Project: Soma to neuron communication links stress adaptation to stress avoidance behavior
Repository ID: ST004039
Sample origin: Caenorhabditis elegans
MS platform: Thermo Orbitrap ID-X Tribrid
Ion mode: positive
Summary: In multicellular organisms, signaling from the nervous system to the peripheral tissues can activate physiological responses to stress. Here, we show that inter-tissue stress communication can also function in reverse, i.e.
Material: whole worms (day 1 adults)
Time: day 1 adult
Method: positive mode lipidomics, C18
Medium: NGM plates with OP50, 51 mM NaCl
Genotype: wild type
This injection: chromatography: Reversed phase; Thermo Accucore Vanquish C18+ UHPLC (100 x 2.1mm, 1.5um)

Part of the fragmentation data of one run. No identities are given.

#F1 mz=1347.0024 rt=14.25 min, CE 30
685.4349 999
553.3345 145
609.3972 140
608.3921 130
552.3327 124
496.2690 118
497.2719 111
665.4587 98
610.3997 82
664.4562 76
554.3367 76
666.4653 75
495.2662 67
551.3295 59
607.3907 56
498.2734 42
663.4525 38

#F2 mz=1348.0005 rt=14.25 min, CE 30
685.4348 999
686.4381 168

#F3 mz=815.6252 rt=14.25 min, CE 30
184.0730 999
185.0769 276
186.0784 187
153.1394 121
152.1069 93
519.3173 53
630.5540 52
328.9354 50
289.9424 48
677.6153 46
175.0164 41

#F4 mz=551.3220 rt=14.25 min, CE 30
495.2652 999
439.2028 644
383.1403 262
551.3278 82
496.2686 75
327.0779 58
440.2059 47

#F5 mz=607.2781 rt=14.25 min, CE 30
495.2651 999
439.2028 387
551.3279 279
383.1404 95
496.2686 32

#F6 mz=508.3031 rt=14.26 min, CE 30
339.2887 999
262.3009 613

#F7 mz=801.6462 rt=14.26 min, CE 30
184.0733 999
185.0765 118
86.0962 33

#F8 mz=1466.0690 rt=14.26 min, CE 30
184.0736 999
185.9713 266
955.5787 248
345.3203 232

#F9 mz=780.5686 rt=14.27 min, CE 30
118.1223 999
86.0964 31
184.0729 21

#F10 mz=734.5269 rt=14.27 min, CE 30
565.5125 999
184.0729 437
170.0580 318
95.0856 248
103.1105 220
400.9442 204
80.9622 183
79.0873 170

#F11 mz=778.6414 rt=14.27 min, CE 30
184.0731 999
185.0765 351
186.0776 233
116.1432 90
86.0964 44
187.0815 30
124.9996 25

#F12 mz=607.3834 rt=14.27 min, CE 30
495.2655 999
439.2031 381
551.3282 280
383.1407 98
496.2691 51
607.3909 37

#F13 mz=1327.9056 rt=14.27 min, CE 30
496.2682 999
552.3323 820
495.2656 694
608.3909 531
497.2735 473
553.3328 453
609.3964 430
551.3302 421
607.3936 262
439.2039 198
665.4550 190
440.2084 170
686.4401 162
687.4477 141
664.4591 140
554.3381 101
498.2727 94
1163.4829 91
610.3978 84
788.9289 79
441.2095 75
591.5377 70

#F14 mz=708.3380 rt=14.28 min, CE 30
495.2656 999
551.3284 999
607.3909 826
663.4534 377
439.2035 147
552.3312 99
496.2696 95
608.3928 74
553.3337 35
664.4539 33
609.3940 26
497.2731 25

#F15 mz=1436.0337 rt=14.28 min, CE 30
577.5200 999
184.0733 571
302.2024 309
813.3723 280

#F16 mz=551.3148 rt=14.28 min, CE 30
495.2656 999
439.2031 574
383.1409 245
496.2694 72
327.0779 60
440.2085 44

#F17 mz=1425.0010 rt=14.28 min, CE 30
309.7710 999
1076.3362 893
151.5812 876

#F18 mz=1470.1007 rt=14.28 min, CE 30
577.5175 999
611.5403 995
612.5364 172
157.0804 122

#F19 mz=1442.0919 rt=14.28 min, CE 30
184.0740 999
779.3959 598
470.4536 379
1321.7838 357
284.6886 295

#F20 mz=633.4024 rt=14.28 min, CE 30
313.2732 999
314.2782 558
201.1653 429
340.2372 285

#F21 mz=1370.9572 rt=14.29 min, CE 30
607.3912 999
663.4537 900
551.3285 886
495.2661 587
608.3935 114
664.4586 112
552.3340 89
439.2024 67
496.2706 49
708.5082 22

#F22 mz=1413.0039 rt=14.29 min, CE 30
455.0933 999
184.0743 960
847.5796 745
481.6996 715
586.7981 675

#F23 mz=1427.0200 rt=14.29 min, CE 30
206.5877 999
361.5626 957

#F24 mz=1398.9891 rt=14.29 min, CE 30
757.1498 999
903.5881 927
533.7051 842

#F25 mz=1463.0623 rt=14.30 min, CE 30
184.0735 999
639.5370 167
763.5301 124
822.5947 110
604.5304 110
603.5377 105
800.6160 103
577.5217 102
578.5208 79
425.7727 69
294.6841 68

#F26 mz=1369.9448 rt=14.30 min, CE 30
607.3915 999
551.3282 853
663.4520 779
495.2621 433
432.8002 67
384.9654 61

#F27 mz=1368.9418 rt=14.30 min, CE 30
495.2671 999
607.3945 918
786.0248 697
551.3296 683
785.4417 592
1042.5167 537
316.1216 488
152.8881 453

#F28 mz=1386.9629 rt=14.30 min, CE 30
748.1617 999
583.2177 898
609.1381 821
1296.3040 793
453.4409 791
316.2304 730

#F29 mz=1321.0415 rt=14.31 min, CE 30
551.3282 999
607.3881 968
663.4530 933
495.2644 623
552.3292 143
608.3973 135
664.4532 121
439.2038 84
747.3757 70

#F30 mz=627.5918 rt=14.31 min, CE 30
111.1171 999
85.1013 749
341.3010 728
71.0851 646
91.0543 595
133.0855 558

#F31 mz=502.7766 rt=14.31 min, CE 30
379.3563 999
250.3890 997
90.3733 970
58.9184 930
211.1679 876
78.4729 835
165.6339 788

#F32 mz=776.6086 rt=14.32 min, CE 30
184.0733 999
185.0765 124
86.0962 29

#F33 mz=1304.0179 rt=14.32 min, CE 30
551.3282 999
495.2659 922
607.3906 844
663.5560 763
663.4492 282
439.2039 123
552.3335 96
664.5600 78
608.3950 72
496.2701 70
495.3592 46
1073.5090 29
201.9232 29
1172.4552 28
1123.6708 27
355.1359 25

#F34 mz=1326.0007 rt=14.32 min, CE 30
685.4352 999
663.5578 556
551.3322 108
495.2657 106
607.3918 93
686.4377 88
664.5611 68
663.4344 44
439.2044 24
552.3312 22
552.4437 21

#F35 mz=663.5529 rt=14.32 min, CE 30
495.2652 999
551.3279 582
439.2028 261
607.3903 217
663.5604 138
496.2688 136
552.3311 93
608.3930 42
383.1404 39
440.2062 29

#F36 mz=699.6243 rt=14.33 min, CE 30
497.0950 999
87.9167 977
149.9811 917
689.4882 913
305.9655 874
280.2407 873
597.4567 872
399.1667 866
223.0988 864
424.4441 860
468.3365 847
256.8379 841
118.1269 831
515.5094 824
130.0495 817
311.0429 817
219.1063 810
284.3564 789
458.7161 783
264.9666 777
201.8892 773
225.2216 770

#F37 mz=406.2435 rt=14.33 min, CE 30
65.3903 999
52.2787 917

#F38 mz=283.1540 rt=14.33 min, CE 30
264.0808 999
74.0488 892
110.2347 879

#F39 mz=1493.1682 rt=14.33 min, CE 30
184.0730 999
775.6237 53
185.0772 47

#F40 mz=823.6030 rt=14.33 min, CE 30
184.0731 999
146.9817 295
640.5336 234
86.0965 97
823.5971 92
764.5259 88
618.5509 87
639.5315 57
125.0000 22
189.1250 21

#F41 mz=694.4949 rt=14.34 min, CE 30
551.3275 999
662.3523 899
298.9467 873
573.6726 824
218.9001 803
418.5049 748
205.8054 692

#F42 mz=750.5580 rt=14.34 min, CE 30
88.1119 999
184.0731 195
185.0763 41

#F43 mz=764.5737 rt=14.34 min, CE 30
102.1274 999
325.2736 28
184.0742 22

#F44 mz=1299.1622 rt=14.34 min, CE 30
173.0806 999
277.5757 36
333.6559 33
619.5351 30

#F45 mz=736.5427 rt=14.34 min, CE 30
185.1283 999
577.4520 544
92.2052 517
168.0235 487
108.3840 450

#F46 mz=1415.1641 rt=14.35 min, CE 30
184.0729 999
174.2194 78
455.8235 77
376.8555 74
532.6354 72
397.3783 65
151.1694 62

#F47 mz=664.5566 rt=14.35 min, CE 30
496.2690 999
552.3313 661
664.5608 599
495.2652 392
608.3937 277
440.2059 224
551.3282 152
439.2027 142
497.2716 79
553.3330 62
384.1432 36
607.3859 33
383.1400 32
604.5338 25
609.4005 22

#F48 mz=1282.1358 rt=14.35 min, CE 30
173.0805 999
1029.6030 57
255.3132 49
785.8287 46
175.0891 39

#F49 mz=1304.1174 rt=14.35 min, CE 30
663.5587 999
551.3282 303
495.2651 272
607.3912 245
664.5629 118
608.3984 50
552.3358 38
439.2017 29
496.2746 27

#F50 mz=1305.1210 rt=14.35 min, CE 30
663.5577 999
664.5634 886
551.3292 354
495.2647 256
607.3942 241
552.3307 186
496.2699 179
608.3962 170

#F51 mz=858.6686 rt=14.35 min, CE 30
184.0731 999
675.5345 303
146.9819 120
799.5248 86
603.5383 66
800.6149 45
676.5278 38
601.5355 32
410.5007 30
182.1098 30
433.0558 29
98.0598 26

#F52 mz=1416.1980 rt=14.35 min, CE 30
184.0732 999
367.8990 85
967.8990 83
324.3275 73

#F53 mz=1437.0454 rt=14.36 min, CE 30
577.5188 999
796.5817 731
578.5178 718
613.5201 482
737.5066 277
591.5395 263
839.9924 134
738.5402 130
233.8749 119
190.2310 111
159.0066 101
191.1186 93

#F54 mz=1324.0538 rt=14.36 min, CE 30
644.1672 999
1157.3802 978
1143.1154 942
635.8135 926
336.2938 916
1095.1091 872
1042.3667 870
796.0627 869
165.1258 862
1120.2166 859
337.7556 854
741.3942 847
784.0466 840
492.2254 838
628.1664 838
724.9319 835
783.8808 831
481.4292 824
170.1860 820
819.9653 816
697.5933 799
359.8425 795

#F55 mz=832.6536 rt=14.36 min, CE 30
184.0732 999
774.6086 50
112.7917 40
147.0003 40
98.2421 38
134.6468 36
100.5359 32

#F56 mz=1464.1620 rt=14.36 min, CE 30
823.6094 999
184.0733 709
822.5995 679
640.5406 630
639.5342 588
764.5286 556
604.5407 464
763.5176 463
618.5516 336
578.5229 313
333.9545 229
815.4695 210
286.9326 202

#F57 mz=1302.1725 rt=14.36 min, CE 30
173.0806 999
442.4592 348
874.9442 306
147.4083 292

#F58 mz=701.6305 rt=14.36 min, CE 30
133.0855 999
289.8141 832
559.5224 790
230.3485 757

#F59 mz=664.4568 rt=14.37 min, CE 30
496.2692 999
552.3316 692
495.2660 523
608.3939 296
440.2068 213
551.3284 182
439.2018 164
604.5432 45
607.3912 44
497.2769 39
383.1407 35
553.3373 31
603.5322 21

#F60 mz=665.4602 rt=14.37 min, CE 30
497.2708 999
496.2683 881
553.3336 716
552.3326 445
609.3951 403
440.2045 303
441.2104 260
495.2651 173
608.4011 127
73.9514 76
439.2078 64
605.5361 61
98.8957 58
160.0179 57
604.5308 55
88.9545 47
